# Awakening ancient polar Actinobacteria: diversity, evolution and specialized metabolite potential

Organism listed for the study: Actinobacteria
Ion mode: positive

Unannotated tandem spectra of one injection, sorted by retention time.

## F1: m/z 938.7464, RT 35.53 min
**VERY STRONG** 655.491 640.500
**STRONG** 639.496 657.506 656.495 654.479 641.510
**MEDIUM** 337.235 653.475 284.067 658.506 389.806 319.225 642.516 645.122 335.219
**WEAK** 472.707 808.871

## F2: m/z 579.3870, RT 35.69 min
**VERY STRONG** 281.173
**STRONG** 321.205
**MEDIUM** 284.066 202.218
**WEAK** 389.803 448.011 282.176 389.770 335.214 329.148 199.116 228.758 389.837 257.056 478.159 202.166 473.072 257.131

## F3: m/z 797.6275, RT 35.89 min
**VERY STRONG** 515.372
**STRONG** 625.519
**MEDIUM** 284.067 516.375 448.001 626.519 645.122 389.851 251.999 389.889
**WEAK** 389.805 329.142 335.213 257.218 541.381 490.108 603.539 586.157

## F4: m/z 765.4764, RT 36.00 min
**VERY STRONG** 467.262
**STRONG** 507.294
**MEDIUM** 468.266 508.297 281.173
**WEAK** 284.066 321.204 389.845 329.165 472.700 202.220 257.175 645.160 389.823 448.032 537.833 282.178 586.195

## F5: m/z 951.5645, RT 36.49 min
**VERY STRONG** 653.353
**STRONG** 467.263 693.382 507.294
**MEDIUM** 654.355 639.498 284.066 669.545 667.521 667.455 389.820 257.108 668.525 694.388 448.038
**WEAK** 395.169 389.797 645.173

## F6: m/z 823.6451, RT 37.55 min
**VERY STRONG** 541.387
**MEDIUM** 542.392 284.066 389.793 645.156 625.520
**WEAK** 763.635 448.023 472.704 335.213 418.727 584.567 654.680 586.162 421.245 257.145 281.699 257.189

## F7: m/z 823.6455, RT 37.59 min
**VERY STRONG** 541.387
**STRONG** 542.391
**MEDIUM** 284.066 389.803 645.116
**WEAK** 808.900 472.693 447.995 329.142 257.164 763.645 589.489 237.079 662.225 526.654 561.934 617.381 524.380

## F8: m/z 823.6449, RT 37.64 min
**VERY STRONG** 541.387
**MEDIUM** 542.391 284.066 625.514 645.144 389.792 389.829
**WEAK** 808.904 524.590 448.014 329.154 472.684 646.431 371.767 257.301 239.858 257.108 252.008
